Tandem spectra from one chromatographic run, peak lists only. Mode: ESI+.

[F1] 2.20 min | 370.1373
mz | 147.0079 | 195.0587 | 197.0997 | 177.0235 | 208.0694 | 148.0116 | 144.9923 | 176.0387 | 138.0281 | 86.0477
int | 100 | 43 | 14 | 13 | 13 | 11 | 9 | 7 | 6 | 6

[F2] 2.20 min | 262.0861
mz | 108.0009 | 260.0714 | 260.1076 | 262.0866 | 120.0396 | 98.9295 | 216.0758 | 188.0751 | 109.0073 | 176.0389
int | 100 | 60 | 44 | 43 | 34 | 30 | 29 | 25 | 23 | 23

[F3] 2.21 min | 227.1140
mz | 149.0716 | 137.0693 | 163.0894 | 191.0881 | 136.0616 | 161.0737 | 227.1138 | 148.0633 | 165.0699 | 209.1005
int | 100 | 96 | 87 | 81 | 64 | 43 | 28 | 25 | 23 | 19

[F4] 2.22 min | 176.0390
mz | 120.0393 | 134.0213 | 108.0009 | 147.0315 | 176.0392 | 148.0392 | 132.0415 | 174.0595 | 133.0138 | 107.0290
int | 100 | 99 | 55 | 54 | 51 | 36 | 30 | 24 | 20 | 20

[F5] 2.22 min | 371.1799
mz | 147.0080 | 177.0239 | 195.0592 | 197.0994 | 144.9918 | 147.0409 | 177.0720 | 176.0394 | 223.0821 | 86.0483
int | 100 | 49 | 47 | 33 | 27 | 22 | 16 | 14 | 14 | 13

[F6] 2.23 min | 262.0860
mz | 108.0006 | 260.0706 | 260.1079 | 120.0397 | 262.0874 | 216.0759 | 98.9294 | 200.0431 | 245.0452 | 135.0538
int | 100 | 87 | 63 | 61 | 60 | 41 | 33 | 33 | 32 | 30

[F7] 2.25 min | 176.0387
mz | 134.0216 | 120.0395 | 176.0392 | 108.0009 | 147.0316 | 132.0409 | 107.0293 | 133.0136 | 148.0394 | 174.0595
int | 100 | 97 | 43 | 39 | 31 | 30 | 26 | 23 | 23 | 20

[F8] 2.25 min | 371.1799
mz | 147.0080 | 195.0587 | 177.0231 | 197.0996 | 144.9918 | 223.0832 | 177.0700 | 86.0477 | 147.0399 | 208.0706
int | 100 | 78 | 67 | 49 | 33 | 32 | 26 | 26 | 25 | 18

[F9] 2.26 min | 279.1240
mz | 151.0513 | 277.1375 | 235.1202 | 138.0270 | 120.0405 | 148.0393 | 110.0196 | 176.0395 | 195.0600 | 95.9990
int | 100 | 14 | 13 | 10 | 10 | 10 | 9 | 8 | 8 | 8

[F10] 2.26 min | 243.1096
mz | 214.0596 | 229.0847 | 86.0482 | 83.9949 | 186.0607 | 105.0262 | 136.0365 | 230.0873 | 215.0613 | 108.0020
int | 100 | 71 | 37 | 36 | 32 | 21 | 16 | 16 | 16 | 15

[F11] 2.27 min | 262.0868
mz | 260.1071 | 120.0396 | 260.0710 | 262.0857 | 108.0004 | 216.0759 | 188.0410 | 98.9294 | 160.0433 | 202.0589
int | 100 | 74 | 72 | 55 | 51 | 43 | 39 | 39 | 37 | 31

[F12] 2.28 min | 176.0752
mz | 176.0757 | 134.0217 | 120.0397 | 148.0399 | 133.0135 | 132.0419 | 108.0012 | 107.0293 | 147.0320 | 174.0605
int | 100 | 91 | 87 | 31 | 31 | 27 | 27 | 20 | 19 | 18

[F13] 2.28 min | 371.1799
mz | 197.0996 | 195.0589 | 147.0079 | 147.0407 | 177.0241 | 129.0265 | 86.0481 | 177.0695 | 223.0834 | 369.1358
int | 100 | 90 | 80 | 47 | 40 | 36 | 36 | 29 | 28 | 27

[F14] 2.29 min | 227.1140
mz | 137.0688 | 149.0712 | 163.0892 | 215.0683 | 215.0312 | 191.0890 | 136.0621 | 227.1134 | 187.0592 | 164.0718
int | 100 | 95 | 91 | 82 | 78 | 68 | 63 | 59 | 48 | 46

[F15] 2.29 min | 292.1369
mz | 292.1366 | 290.1209 | 216.0398 | 96.0344 | 98.0508 | 80.9836 | 290.1543 | 136.0384 | 290.0845 | 95.9985
int | 100 | 82 | 59 | 54 | 48 | 38 | 34 | 33 | 31 | 26

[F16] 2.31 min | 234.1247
mz | 232.0726 | 234.1256 | 232.1093 | 122.0197 | 160.0417 | 190.0566 | 136.0368 | 162.0571 | 148.0394 | 137.0218
int | 100 | 100 | 85 | 73 | 61 | 56 | 49 | 48 | 47 | 45

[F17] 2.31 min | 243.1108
mz | 83.9952 | 86.0481 | 214.0605 | 229.0851 | 186.0607 | 132.0631 | 198.0612 | 136.0375 | 215.0622 | 108.0012
int | 100 | 93 | 70 | 47 | 23 | 22 | 22 | 20 | 16 | 15

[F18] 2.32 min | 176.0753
mz | 176.0757 | 120.0399 | 134.0217 | 148.0394 | 133.0134 | 132.0419 | 108.0007 | 147.0317 | 174.0596 | 107.0288
int | 100 | 87 | 82 | 28 | 25 | 21 | 20 | 17 | 17 | 15

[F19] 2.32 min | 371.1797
mz | 147.0080 | 195.0589 | 197.1006 | 177.0230 | 86.0476 | 369.1398 | 208.0702 | 147.0400 | 148.0134 | 178.0542
int | 100 | 71 | 36 | 14 | 14 | 13 | 12 | 12 | 12 | 12

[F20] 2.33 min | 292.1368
mz | 290.1204 | 292.1370 | 136.0370 | 290.1564 | 290.0850 | 98.0507 | 246.0915 | 202.0589 | 95.9978 | 80.9838
int | 100 | 97 | 37 | 37 | 34 | 31 | 29 | 28 | 28 | 27

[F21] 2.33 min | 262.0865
mz | 152.0357 | 260.1069 | 120.0395 | 262.0863 | 260.0709 | 202.0588 | 174.0594 | 108.0022 | 160.0423 | 134.0212
int | 100 | 93 | 93 | 60 | 53 | 44 | 35 | 34 | 32 | 32

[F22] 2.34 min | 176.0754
mz | 176.0757 | 134.0215 | 120.0398 | 132.0421 | 148.0399 | 108.0011 | 133.0140 | 174.0602 | 107.0285 | 106.0216
int | 100 | 91 | 85 | 29 | 27 | 25 | 21 | 17 | 15 | 11

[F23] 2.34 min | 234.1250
mz | 232.0730 | 232.1092 | 234.1259 | 122.0195 | 160.0405 | 148.0395 | 162.0573 | 109.0087 | 190.0561 | 136.0381
int | 100 | 70 | 67 | 62 | 49 | 40 | 34 | 34 | 33 | 32

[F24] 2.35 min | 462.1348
mz | 195.0590 | 270.0559 | 462.1358 | 288.0682 | 460.1894 | 460.1588 | 271.0599 | 196.0630 | 163.0053 | 416.1242
int | 100 | 72 | 28 | 24 | 15 | 14 | 11 | 10 | 10 | 9

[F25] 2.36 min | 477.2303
mz | 195.0589 | 98.0507 | 477.2252 | 196.0639 | 475.2067 | 197.1002 | 474.2029 | 227.1141 | 156.0433 | 474.1756
int | 100 | 50 | 15 | 13 | 13 | 12 | 12 | 12 | 12 | 11

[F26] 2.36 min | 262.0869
mz | 260.1072 | 120.0399 | 262.0879 | 108.0009 | 160.0416 | 260.0710 | 152.0359 | 216.0767 | 135.0544 | 204.0737
int | 100 | 62 | 45 | 38 | 32 | 30 | 29 | 27 | 24 | 20

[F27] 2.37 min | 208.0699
mz | 208.0700 | 122.0195 | 162.0578 | 147.0311 | 146.0247 | 134.0222 | 206.0908 | 152.0347 | 151.0272 | 123.0237
int | 100 | 97 | 38 | 23 | 21 | 17 | 17 | 16 | 14 | 14

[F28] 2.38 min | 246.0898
mz | 246.0902 | 186.0612 | 244.1113 | 214.0599 | 187.0678 | 229.0852 | 144.0444 | 158.0621 | 230.0564 | 244.0761
int | 100 | 72 | 37 | 35 | 34 | 30 | 28 | 20 | 19 | 18

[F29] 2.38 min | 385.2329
mz | 195.0588 | 194.0528 | 183.1184 | 286.1578 | 138.0283 | 211.1177 | 383.1519 | 291.1175 | 70.0123 | 169.1008
int | 100 | 26 | 17 | 14 | 13 | 10 | 9 | 7 | 6 | 6

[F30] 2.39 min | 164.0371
mz | 164.0370 | 162.0221 | 146.0244 | 133.0138 | 126.9866 | 136.0376 | 134.0216 | 95.9978 | 120.0029 | 121.0107
int | 100 | 63 | 48 | 47 | 41 | 39 | 36 | 36 | 35 | 22

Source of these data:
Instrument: impact HD
Study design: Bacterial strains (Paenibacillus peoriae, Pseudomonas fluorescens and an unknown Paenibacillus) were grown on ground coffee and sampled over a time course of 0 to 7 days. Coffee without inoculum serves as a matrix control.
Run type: medium control
Time: day 0
Extract: 50% methanol in water
Material: ground coffee culture extract
Project: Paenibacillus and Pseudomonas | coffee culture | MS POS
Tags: Coffee, Microbial culture
Repository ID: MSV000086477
